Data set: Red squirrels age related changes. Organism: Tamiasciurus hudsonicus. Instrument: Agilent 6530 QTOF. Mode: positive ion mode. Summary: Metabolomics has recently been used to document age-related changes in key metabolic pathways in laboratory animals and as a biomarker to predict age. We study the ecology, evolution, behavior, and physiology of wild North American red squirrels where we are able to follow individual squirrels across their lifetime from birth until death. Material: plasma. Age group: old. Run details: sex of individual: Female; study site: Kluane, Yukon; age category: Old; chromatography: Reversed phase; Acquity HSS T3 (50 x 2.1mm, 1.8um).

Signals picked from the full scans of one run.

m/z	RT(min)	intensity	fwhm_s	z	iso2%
401.771	24.31	3.9e3	5	2	-
372.272	24.32	1.6e4	5	2	-
800.554	24.32	5.7e3	5	-	-
785.566	24.32	5.1e3	3	-	-
381.259	24.32	3.6e3	4	2	-
792.551	24.33	1.5e4	7	1	30
789.550	24.33	3.6e3	4	-	-
404.763	24.33	3.3e3	6	2	-
852.582	24.33	3.3e3	5	-	-
421.779	24.33	3.4e3	5	-	-
141.960	24.34	1.0e4	19	-	-
772.572	24.35	7.3e3	4	-	-
422.762	24.35	4.8e3	4	2	-
854.580	24.35	4.4e3	9	-	-
167.009	24.35	4.3e3	18	-	-
773.565	24.35	3.5e3	6	-	-
140.995	24.36	1.3e4	19	-	-
657.505	24.36	1.1e4	5	1	17
816.590	24.36	6.1e3	4	-	-
838.577	24.36	5.8e3	8	1	-
812.545	24.36	5.0e3	10	1	-
159.982	24.36	4.9e3	18	-	-
142.990	24.36	4.7e3	18	-	-
817.581	24.36	3.8e3	9	-	-
378.272	24.37	9.7e3	4	2	-
116.986	24.37	4.7e3	18	-	-
174.958	24.37	4.6e3	12	-	-
830.568	24.38	1.4e4	5	1	-
832.579	24.38	8.1e3	6	1	33
872.549	24.38	3.4e3	6	-	-
591.263	24.39	8.0e3	5	1	14
419.749	24.39	6.0e3	3	2	-
823.542	24.39	3.2e3	2	2	-
361.168	24.40	6.5e3	3	1	40
811.027	24.40	5.0e3	3	1	38
418.749	24.40	3.6e3	3	2	-
420.753	24.40	3.5e3	4	2	-
803.043	24.40	3.3e3	2	-	-
478.330	24.41	1.5e4	4	1	6
789.544	24.41	1.3e4	3	2	-
801.548	24.41	1.0e4	4	2	-
793.052	24.41	5.7e3	3	-	-
799.544	24.41	4.8e3	13	-	-
742.547	24.41	4.2e3	3	1	-
720.556	24.42	1.7e4	3	1	-
798.534	24.42	6.6e3	3	2	-
800.029	24.42	3.8e3	3	1	-
716.525	24.50	3.4e3	4	-	-
786.530	24.51	1.2e4	3	2	-
478.330	24.52	1.6e4	5	1	-
337.168	24.52	9.6e3	10	1	40
407.749	24.52	7.1e3	5	2	-
420.260	24.52	5.4e3	5	-	-
406.748	24.52	4.8e3	4	2	-
408.748	24.52	4.1e3	4	2	-
860.503	24.52	3.2e3	5	-	-
591.263	24.53	7.9e3	5	1	14
842.529	24.53	4.5e3	4	-	-
743.604	24.53	3.8e3	4	-	-
168.982	24.54	1.5e4	5	1	-
84.960	24.54	1.4e4	5	-	-
802.551	24.54	7.3e3	3	2	-
805.557	24.54	7.1e3	4	2	-
812.034	24.54	3.9e3	4	-	-
173.962	24.54	3.2e3	5	-	-
184.985	24.54	1.9e4	5	1	41
423.770	24.54	1.2e4	3	2	-
145.955	24.54	9.2e3	5	1	13
99.969	24.54	7.5e3	5	-	-
140.996	24.54	6.3e3	5	-	-
141.960	24.54	5.9e3	5	-	-
127.957	24.54	4.1e3	5	-	-
768.557	24.55	2.0e4	3	1	-
772.582	24.55	1.2e4	4	1	-
790.552	24.55	8.8e3	4	2	-
811.580	24.55	7.2e3	3	-	-
799.539	24.55	4.2e3	6	2	-
730.570	24.55	4.0e3	4	-	-
800.554	24.55	3.8e3	6	1	-
766.541	24.55	3.7e3	7	1	-
392.763	24.55	3.7e3	3	2	-
818.566	24.55	3.4e3	4	-	-
815.555	24.56	5.3e3	4	2	-
794.052	24.56	4.8e3	3	2	-
339.169	24.56	4.1e3	7	-	-
788.591	24.60	6.7e3	6	-	-
812.544	24.61	9.7e3	5	2	-
803.555	24.62	2.0e4	7	2	-
742.541	24.62	1.1e4	6	1	-
504.345	24.63	1.2e4	7	1	7
420.757	24.63	6.0e3	9	2	-
419.756	24.63	4.3e3	7	-	-
421.756	24.63	3.8e3	7	1	-
805.054	24.64	4.9e3	7	-	-
811.558	24.64	3.4e3	4	-	-
886.512	24.64	3.3e3	6	1	-
84.960	24.64	1.3e4	3	-	-
617.278	24.64	7.2e3	9	1	15
140.995	24.64	5.8e3	4	-	-
381.351	24.66	4.5e3	4	1	-
925.515	24.68	4.7e3	8	1	35
777.065	24.69	7.0e3	5	2	-
750.574	24.69	5.3e3	3	2	-
657.507	24.69	4.1e3	4	1	-
801.571	24.69	3.9e3	7	-	-
802.579	24.69	3.7e3	4	-	-
783.044	24.69	3.3e3	8	1	-
385.281	24.69	1.4e4	4	2	-
822.559	24.69	8.8e3	6	1	57
780.071	24.69	7.7e3	4	1	-
826.550	24.69	4.8e3	7	1	-
819.053	24.69	4.0e3	5	-	-
841.583	24.69	3.9e3	7	-	-
718.573	24.70	1.1e4	6	1	19
769.577	24.70	7.5e3	6	-	-
740.556	24.70	7.1e3	4	1	-
877.722	24.70	7.0e3	5	-	-
967.717	24.70	6.0e3	6	1	42
793.559	24.70	6.0e3	5	2	-
792.567	24.70	5.3e3	9	-	-
874.557	24.70	3.9e3	7	-	-
842.579	24.70	3.6e3	6	1	-
881.751	24.70	3.4e3	6	-	-
749.560	24.70	3.3e3	6	-	-
856.585	24.71	1.0e4	4	-	-
901.724	24.71	9.0e3	5	1	62
927.736	24.71	8.2e3	5	1	40
905.754	24.71	7.1e3	5	1	50
800.576	24.71	6.7e3	7	-	-
879.731	24.71	6.1e3	5	-	-
963.690	24.71	5.6e3	6	1	-
816.565	24.71	5.1e3	12	1	-
562.516	24.71	5.0e3	3	1	-
864.540	24.71	4.7e3	5	-	-
965.701	24.71	4.4e3	6	1	-
838.559	24.71	4.4e3	6	1	88
858.577	24.71	4.0e3	5	-	-
828.565	24.71	3.9e3	7	-	-
770.568	24.71	3.8e3	3	-	-
695.571	24.71	3.6e3	4	1	-
833.051	24.71	3.3e3	11	1	-
837.579	24.71	3.3e3	4	-	-
832.050	24.71	3.2e3	7	-	-
782.054	24.72	7.7e3	4	-	-
779.045	24.72	3.5e3	7	2	-
846.555	24.72	3.3e3	8	2	-
814.562	24.73	4.4e3	11	-	-
591.264	24.74	8.7e3	7	1	14
754.038	24.74	3.7e3	3	-	-
742.574	24.75	1.3e4	4	1	-
386.762	24.76	1.1e4	5	2	-
764.551	24.76	3.8e3	8	-	-
776.573	24.77	3.4e3	6	-	-
782.042	24.77	3.2e3	4	-	-
792.055	24.79	5.6e3	7	1	-
492.346	24.79	6.2e3	4	-	-
605.280	24.79	5.4e3	5	1	-
337.167	24.79	4.8e3	5	1	52
807.046	24.79	3.3e3	6	-	-
141.959	24.80	7.9e3	8	-	-
801.556	24.80	3.8e3	7	-	-
127.957	24.81	6.2e3	7	-	-
800.563	24.81	5.6e3	5	-	-
463.376	24.81	4.3e3	4	1	-
798.048	24.81	3.5e3	12	-	-
168.982	24.82	2.0e4	7	1	-
84.960	24.82	2.0e4	7	-	-
145.955	24.82	1.1e4	7	-	-
424.777	24.82	1.0e4	6	2	-
813.588	24.82	5.6e3	8	-	-
159.983	24.82	3.6e3	7	-	-
142.990	24.82	3.4e3	7	-	-
420.759	24.82	3.4e3	5	-	-
167.010	24.82	3.4e3	6	-	-
99.969	24.83	9.6e3	7	-	-
140.995	24.83	8.7e3	7	-	-
856.569	24.83	4.5e3	4	1	-
173.961	24.83	4.3e3	7	-	-
116.986	24.83	4.1e3	8	-	-
101.965	24.83	3.7e3	7	-	-
182.970	24.83	3.7e3	8	-	-
790.569	24.84	1.1e4	3	-	-
791.561	24.84	7.9e3	7	-	-
792.575	24.84	5.9e3	3	1	-
766.568	24.84	5.8e3	5	1	-
421.268	24.85	4.4e3	3	-	-
718.540	24.94	4.2e3	5	1	14
788.545	24.95	1.1e4	5	2	-
339.184	24.95	9.1e3	9	1	-
771.571	24.95	5.2e3	5	2	-
478.330	24.96	2.0e4	6	1	7
421.268	24.96	5.2e3	7	2	-
407.756	24.96	4.3e3	6	2	-
733.620	24.97	7.9e3	4	-	-
734.609	24.97	5.3e3	2	-	-
844.544	24.97	4.8e3	7	1	36
862.516	24.97	3.9e3	5	1	60
758.575	24.98	8.0e3	7	1	-
591.263	24.98	7.5e3	6	-	-
369.352	24.98	6.9e3	7	1	-
850.551	24.98	3.8e3	5	1	-
341.180	24.98	3.7e3	10	1	-
816.584	24.99	1.5e4	4	1	-
748.587	24.99	7.4e3	5	1	-
182.969	24.99	4.0e3	5	-	-
142.991	24.99	3.4e3	6	-	-
99.969	24.99	9.3e3	6	-	-
140.995	24.99	8.8e3	6	-	-
856.581	24.99	8.8e3	4	1	36
173.962	24.99	4.7e3	5	-	-
116.986	24.99	4.1e3	6	-	-
840.536	24.99	3.9e3	4	-	-
84.960	25.00	1.8e4	6	-	-
141.959	25.00	7.3e3	7	-	-
127.957	25.00	5.6e3	6	-	-
101.965	25.00	4.1e3	6	-	-
159.982	25.00	3.8e3	5	-	-
445.368	25.00	3.5e3	4	1	-
774.599	25.01	1.2e4	5	1	20
145.954	25.01	1.1e4	6	1	-
796.070	25.01	6.6e3	3	-	-
767.599	25.01	6.2e3	4	-	-
820.579	25.01	5.7e3	9	1	53
732.589	25.01	5.1e3	5	-	-
792.579	25.02	2.0e4	3	1	-
798.597	25.02	1.4e4	6	1	41
793.063	25.02	7.0e3	3	-	-
797.586	25.02	5.3e3	6	2	-
801.575	25.02	4.5e3	5	-	-
802.054	25.02	3.7e3	7	2	-
617.279	25.03	5.3e3	5	1	-
404.783	25.03	3.7e3	4	2	-
504.346	25.04	1.5e4	4	1	-
807.569	25.04	3.5e3	8	-	-
805.572	25.04	1.5e4	7	-	-
817.572	25.08	8.9e3	5	2	-
744.559	25.08	5.4e3	5	-	-
818.574	25.08	4.4e3	5	2	-
424.777	25.09	1.0e4	4	2	-
826.563	25.09	3.7e3	8	2	-
383.366	25.09	3.5e3	4	1	-
829.568	25.09	3.3e3	4	2	-
748.587	25.09	6.6e3	4	-	-
718.576	25.09	3.6e3	4	1	18
744.558	25.19	1.0e4	4	1	16
815.059	25.20	7.6e3	6	2	-
337.168	25.21	8.0e3	9	1	-
434.276	25.21	3.9e3	8	-	-
506.361	25.22	1.3e4	7	1	-
421.763	25.22	7.1e3	6	2	-
809.077	25.23	1.7e4	3	-	-
832.581	25.23	7.4e3	18	1	-
870.554	25.23	4.1e3	12	-	-
420.763	25.23	3.9e3	6	2	-
760.587	25.24	1.4e4	11	1	-
742.572	25.24	6.4e3	5	-	-
783.577	25.24	3.9e3	7	-	-
838.613	25.24	3.3e3	5	-	-
888.535	25.24	3.3e3	14	-	-
858.592	25.25	5.0e3	5	1	-
827.569	25.25	3.5e3	7	2	-
876.559	25.25	3.4e3	11	1	-
766.563	25.26	4.1e3	7	-	-
744.588	25.27	1.2e4	4	1	18
802.583	25.27	6.1e3	7	2	-
819.078	25.27	4.2e3	7	-	-
799.578	25.28	7.8e3	8	2	-
794.587	25.28	3.4e3	7	-	-
821.582	25.29	4.8e3	11	2	-
816.588	25.29	3.3e3	7	-	-
406.777	25.29	1.7e4	6	2	-
758.597	25.30	1.0e4	3	1	-
815.608	25.30	7.6e3	6	-	-
492.346	25.30	5.5e3	6	1	-
339.179	25.30	4.6e3	6	-	-
780.579	25.30	4.5e3	3	-	-
429.373	25.31	4.3e3	7	-	-
605.288	25.31	3.3e3	6	-	-
819.591	25.33	3.6e3	14	-	-
780.568	25.34	4.2e3	3	-	-
182.969	25.34	5.3e3	12	-	-
159.982	25.34	5.0e3	28	-	-
539.408	25.35	5.4e3	7	1	-
947.695	25.35	4.5e3	5	1	48
783.569	25.35	4.3e3	5	-	-
369.352	25.36	1.2e4	11	1	-
669.559	25.36	9.5e3	5	1	-
127.957	25.36	8.4e3	29	-	-
965.702	25.36	6.8e3	5	1	-
671.573	25.36	6.2e3	5	-	-
173.961	25.36	6.0e3	29	-	-
685.552	25.36	5.7e3	5	1	20
927.737	25.36	4.9e3	5	1	42
142.990	25.36	4.6e3	29	-	-
901.723	25.36	3.8e3	5	-	-
866.546	25.36	3.7e3	11	1	61
905.752	25.36	3.5e3	6	1	57
937.675	25.37	9.2e3	5	1	-
695.574	25.37	5.1e3	6	1	21
155.003	25.37	3.2e3	27	-	-
174.957	25.38	4.8e3	13	-	-
824.587	25.38	3.7e3	11	1	-
603.300	25.39	4.2e3	5	1	-
392.781	25.40	1.3e4	6	2	-
401.768	25.40	5.0e3	5	2	-
799.081	25.42	3.9e3	6	-	-
399.296	25.43	1.3e4	6	2	-
434.771	25.43	3.8e3	8	2	-
831.579	25.44	5.0e3	8	2	-
428.792	25.44	3.3e3	6	-	-
805.092	25.44	4.6e3	5	2	-
808.094	25.44	3.7e3	7	1	-
796.603	25.45	6.6e3	5	-	-
363.183	25.45	3.2e3	8	-	-
858.597	25.47	1.1e4	6	1	33
816.589	25.47	4.7e3	5	-	-
892.557	25.49	3.6e3	21	1	-
639.496	25.50	1.4e4	5	1	12
737.548	25.51	6.3e3	6	1	-
752.558	25.51	5.1e3	6	1	-
806.580	25.52	3.7e3	8	2	-
708.513	25.53	9.3e3	5	1	18
825.617	25.53	5.0e3	7	-	-
846.586	25.53	4.8e3	7	1	40
810.083	25.53	3.9e3	5	-	-
736.544	25.54	1.2e4	6	-	-
392.229	25.54	3.4e3	4	-	-
400.778	25.54	1.5e4	6	2	-
771.605	25.54	4.5e3	9	-	-
409.764	25.54	3.2e3	6	2	-
852.563	25.54	3.2e3	9	-	-
782.582	25.55	6.0e3	4	-	-
842.554	25.55	4.4e3	11	1	63
792.586	25.56	4.6e3	9	1	-
963.690	25.59	2.1e4	10	1	-
169.984	25.59	5.0e3	28	-	-
728.559	25.59	9.7e3	5	1	-
167.010	25.59	5.0e3	29	-	-
750.542	25.59	4.6e3	5	1	-
803.614	25.59	4.2e3	8	-	-
634.572	25.59	4.0e3	6	1	-
126.986	25.59	3.6e3	20	-	-
419.786	25.60	7.4e3	5	2	-
99.969	25.61	1.3e4	29	-	-
174.958	25.61	5.8e3	15	-	-
138.972	25.61	3.9e3	28	-	-
860.606	25.61	3.8e3	10	1	61
370.356	25.61	3.5e3	16	-	-
633.312	25.61	3.2e3	5	1	-
141.959	25.62	1.0e4	30	-	-
140.995	25.63	1.1e4	29	-	-
760.594	25.63	9.1e3	6	-	-
685.548	25.63	8.1e3	6	1	-
927.739	25.63	7.0e3	8	1	38
838.622	25.63	6.7e3	15	1	-
589.481	25.63	6.6e3	4	1	-
951.728	25.63	5.9e3	9	1	46
939.693	25.63	5.0e3	9	1	46
967.717	25.63	4.2e3	12	-	-
905.755	25.63	4.1e3	9	-	-
717.544	25.64	1.6e4	6	1	-
145.955	25.64	1.5e4	30	1	-
851.709	25.64	1.0e4	6	1	34
669.559	25.64	9.4e3	8	1	-
695.573	25.64	8.0e3	8	1	20
671.573	25.64	6.2e3	10	1	21
901.723	25.64	5.2e3	7	1	-
947.698	25.64	4.7e3	11	1	101
881.753	25.64	3.9e3	7	1	41
186.981	25.64	1.3e4	29	1	-
923.701	25.64	6.1e3	7	1	45
182.968	25.64	5.0e3	5	-	-
961.680	25.64	3.5e3	7	1	-
176.953	25.64	3.5e3	16	-	-
937.684	25.65	4.3e3	5	1	-
968.714	25.65	4.2e3	7	1	-
818.601	25.66	1.5e4	4	1	26
116.986	25.66	5.9e3	29	-	-
101.965	25.66	5.0e3	29	-	-
868.560	25.67	4.6e3	4	1	67
878.584	25.68	3.5e3	4	-	-
811.094	25.69	1.7e4	2	-	-
785.652	25.69	1.8e4	5	-	-
872.574	25.69	3.4e3	8	-	-
754.574	25.69	3.2e3	6	1	-
506.361	25.70	1.6e4	11	-	-
817.074	25.70	8.2e3	9	-	-
809.087	25.70	5.6e3	9	-	-
421.772	25.70	4.3e3	10	2	-
800.100	25.71	6.6e3	9	-	-
817.575	25.75	6.6e3	9	2	-
746.572	25.77	6.1e3	6	1	17
816.575	25.78	9.0e3	10	-	-
799.598	25.78	6.4e3	8	-	-
507.364	25.78	5.0e3	11	1	-
435.285	25.78	4.9e3	12	2	-
405.790	25.78	4.3e3	17	2	-
730.574	25.79	1.8e4	6	1	15
339.183	25.79	8.8e3	10	1	42
890.544	25.79	3.4e3	15	-	-
